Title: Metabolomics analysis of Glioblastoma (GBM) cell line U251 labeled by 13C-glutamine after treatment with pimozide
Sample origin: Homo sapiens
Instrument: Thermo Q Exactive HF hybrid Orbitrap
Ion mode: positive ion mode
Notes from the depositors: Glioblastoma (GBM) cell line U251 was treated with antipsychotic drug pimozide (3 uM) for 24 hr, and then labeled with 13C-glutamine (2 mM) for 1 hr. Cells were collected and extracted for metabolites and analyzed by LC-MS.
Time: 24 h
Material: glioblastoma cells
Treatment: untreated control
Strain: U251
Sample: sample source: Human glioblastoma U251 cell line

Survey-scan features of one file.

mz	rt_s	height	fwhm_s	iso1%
246.152	255	2.2e6	5	-
210.089	256	1.3e6	2	8
176.037	257	2.1e6	5	7
246.169	257	1.7e7	1	13
60.044	257	1.9e6	1	-
230.247	257	1.3e6	1	14
244.154	258	1.3e6	1	13
232.154	258	4.3e7	1	13
122.096	258	1.8e7	1	8
274.273	258	2.4e6	1	19
218.138	259	6.1e7	2	11
102.127	260	5.6e6	5	6
322.076	267	7.2e6	12	13
344.058	267	1.4e6	10	-
104.107	269	2.0e8	9	6
204.123	269	1.5e6	5	-
146.027	270	2.3e7	7	-
100.021	270	1.2e6	7	-
786.596	275	1.5e6	4	48
760.579	277	3.0e6	3	45
758.564	277	2.3e6	4	-
732.550	277	2.8e6	3	42
61.028	279	6.3e6	19	3
562.305	283	1.4e6	1	29
636.341	284	1.4e6	1	29
290.268	285	1.5e6	1	17
298.096	286	1.6e7	1	13
220.117	288	4.5e8	2	10
242.099	288	9.5e7	2	10
461.210	288	2.7e7	2	21
258.073	288	7.3e6	2	10
202.107	288	6.6e6	2	10
184.096	288	2.5e6	2	6
61.028	289	2.5e6	14	-
60.044	289	3.1e6	137	-
524.371	290	2.8e6	2	29
522.355	291	1.6e6	2	29
496.339	292	1.8e6	2	28
252.109	297	5.0e6	3	11
263.084	297	1.2e6	3	14
218.138	301	2.3e6	20	-
102.127	308	1.7e6	4	6
349.117	309	6.3e6	5	15
354.133	310	1.4e6	5	11
258.108	311	3.1e6	3	12
268.103	316	8.8e7	3	11
136.061	316	3.4e6	4	-
205.126	317	1.4e6	13	-
155.974	317	1.5e6	79	-
204.123	317	1.4e7	13	-
207.112	323	4.0e6	3	12
173.128	328	3.7e6	5	-
136.061	333	1.7e7	3	6
148.042	335	5.4e6	7	5
137.046	343	1.8e6	3	6
212.053	344	2.0e6	4	8
159.112	346	2.5e6	5	8
120.080	348	1.0e8	3	9
107.049	348	1.3e6	3	-
166.086	348	2.5e8	3	10
103.054	348	9.2e6	3	10
149.059	348	1.4e6	2	14
131.049	349	2.2e6	3	-
202.180	350	2.2e6	3	14
209.092	350	1.4e6	3	10
146.117	351	6.7e6	21	-
61.028	353	1.3e6	6	-
185.165	354	2.8e6	4	12
132.102	355	2.2e8	3	7
86.096	355	3.0e7	3	-
87.100	355	1.7e6	3	-
61.028	356	1.2e6	28	-
228.099	356	2.3e6	7	8
150.055	360	1.3e6	7	-
168.065	360	1.9e6	7	-
205.097	360	3.2e7	3	12
188.070	360	1.9e7	3	12
118.086	361	8.7e7	4	6
176.139	361	1.8e6	5	8
243.053	362	1.4e6	5	-
132.102	363	1.8e8	3	7
86.096	363	3.4e7	3	6
219.097	364	2.0e6	5	10
137.071	365	1.2e7	10	7
104.107	367	1.7e7	38	5
167.092	367	8.5e6	4	7
134.027	368	6.4e6	3	3
223.107	369	2.8e6	3	13
104.053	370	3.5e6	3	4
306.080	370	1.3e6	3	-
150.058	370	8.0e7	3	5
133.032	370	1.8e7	3	5
284.098	370	3.9e6	4	11
322.054	370	2.0e6	2	13
203.081	376	1.8e6	3	-
221.092	376	4.5e6	3	12
307.082	377	2.3e6	6	27
170.092	379	2.2e6	2	6
162.112	380	1.0e8	2	7
170.081	380	6.1e7	2	9
